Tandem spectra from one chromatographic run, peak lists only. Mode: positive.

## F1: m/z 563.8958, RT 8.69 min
Dominant (> 20 %) at m/z 227.2004, 228.2038, 282.2793, 563.9010.
Intermediate (5–20 %) at m/z 117.0901, 157.1197, 175.1028, 234.1718, 273.1863, 283.2623, 291.2153, 310.3109, 327.3373, 337.2303, 345.7367, 555.3903, 560.4017, 561.3206, 561.3518.
Minor (≤ 5 %) at m/z 117.0552, 184.1613, 248.1686.

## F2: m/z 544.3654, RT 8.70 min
Dominant (> 20 %) at m/z 227.2002, 544.3582.
Intermediate (5–20 %) at m/z 83.0846, 85.0996, 117.0920, 161.0929, 165.1236, 166.0999, 175.1263, 177.1091, 204.1663, 244.1647, 267.1850, 283.2536, 298.0891, 304.2253, 377.1326, 429.2688, 459.2771, 515.9687, 541.5432, 542.3916.

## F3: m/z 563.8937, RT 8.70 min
Dominant (> 20 %) at m/z 227.2013, 228.2011, 255.2310, 310.3170, 561.3307, 562.3317, 563.8954.
Intermediate (5–20 %) at m/z 89.0569, 117.0895, 137.1333, 144.1060, 171.1381, 183.1766, 199.1690, 215.1776, 229.1960, 282.2833, 283.2583, 309.3387, 530.8436, 549.4363, 560.3792.

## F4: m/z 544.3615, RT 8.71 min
Dominant (> 20 %) at m/z 227.1991, 544.3628.
Intermediate (5–20 %) at m/z 85.1040, 101.0949, 117.0892, 133.0829, 228.2005, 229.1977, 255.2328, 267.1474, 273.1913, 283.2770, 300.2940, 356.0906, 448.2986.
Minor (≤ 5 %) at m/z 81.0689, 131.0574, 175.1344, 194.9734, 215.1324, 279.1915, 345.2312.

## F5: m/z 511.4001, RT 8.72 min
Dominant (> 20 %) at m/z 283.2617, 508.5421, 509.5528, 511.4018.
Intermediate (5–20 %) at m/z 133.0826, 142.0225, 146.1115, 168.0697, 175.1348, 205.1348, 227.2043, 228.2189, 256.2636, 273.2495, 280.2612, 285.1792, 329.2733, 346.6628, 465.3655, 504.8736, 508.3114, 509.8192.

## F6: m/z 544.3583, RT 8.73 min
Dominant (> 20 %) at m/z 117.0899, 227.1970, 544.3602.
Intermediate (5–20 %) at m/z 81.0305, 83.0877, 89.0599, 95.0836, 123.1184, 173.1371, 216.1494, 228.2036, 283.2658, 284.2680, 312.2899, 411.9825, 414.0466, 429.2819, 470.1354, 527.5157, 541.5517, 542.3846, 542.7058.

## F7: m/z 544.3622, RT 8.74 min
Dominant (> 20 %) at m/z 544.3616.
Intermediate (5–20 %) at m/z 81.0292, 97.1009, 117.0901, 157.1027, 171.1364, 176.1326, 225.0666, 227.2007, 230.0651, 244.1650, 255.2025, 291.2140, 306.1041, 345.1596, 351.2288, 360.7599, 369.2735, 541.3249, 541.5342, 541.8779, 542.5245.

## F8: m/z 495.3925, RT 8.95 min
Dominant (> 20 %) at m/z 98.9832, 267.1728, 435.3568.
Intermediate (5–20 %) at m/z 87.0449, 116.9941, 157.1234, 239.1393, 321.6822, 389.9089, 436.3686, 457.2899, 457.3426, 493.4369.
Minor (≤ 5 %) at m/z 90.0624, 96.0438, 97.0993, 162.9025, 258.2391, 417.3643, 437.2173, 453.3469, 493.5120.

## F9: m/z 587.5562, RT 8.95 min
Dominant (> 20 %) at m/z 587.5499.
Intermediate (5–20 %) at m/z 87.0443, 101.0891, 117.0523, 117.0887, 146.0952, 175.1286, 195.1214, 233.1739, 291.2258, 328.9661, 331.9586, 352.2526, 400.0710, 490.3713, 529.3371, 561.2887, 566.5557, 572.4597, 585.3088, 585.4033, 585.4764.

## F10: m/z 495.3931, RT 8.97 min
Dominant (> 20 %) at m/z 98.9837, 116.9921, 267.1751.
Intermediate (5–20 %) at m/z 85.0986, 87.0416, 109.0634, 135.0470, 151.1449, 179.1028, 268.1669, 269.1689, 307.2244, 435.3538, 436.3593, 437.2237, 437.3770, 457.3392, 493.3138, 493.5416.
Minor (≤ 5 %) at m/z 205.0984, 433.3444, 434.3411.

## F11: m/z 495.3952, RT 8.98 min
Dominant (> 20 %) at m/z 98.9831, 267.1742.
Intermediate (5–20 %) at m/z 116.9949, 121.1010, 122.0126, 175.1366, 193.1275, 229.0364, 425.1951, 435.3513, 457.3724, 479.4985.
Minor (≤ 5 %) at m/z 85.1000, 221.1373, 244.0538, 262.8316, 271.1584, 284.2682, 453.3420, 460.8174, 479.3549, 493.2536.

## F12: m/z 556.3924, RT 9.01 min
Dominant (> 20 %) at m/z 81.0309, 87.0440, 108.0826, 117.0894, 124.0868, 186.1240, 215.1450, 244.1669, 554.4178.
Intermediate (5–20 %) at m/z 115.0731, 133.0874, 171.1401, 175.1316, 203.1338, 205.1645, 233.1727, 279.1937, 291.2147, 313.2024, 327.2120, 447.3049, 556.3970.

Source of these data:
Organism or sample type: Homo sapiens
Acquired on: maXis impact HD
Sample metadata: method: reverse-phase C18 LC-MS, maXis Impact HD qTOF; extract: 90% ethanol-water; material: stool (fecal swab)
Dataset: American Gut Phase 1 - Metabolomics
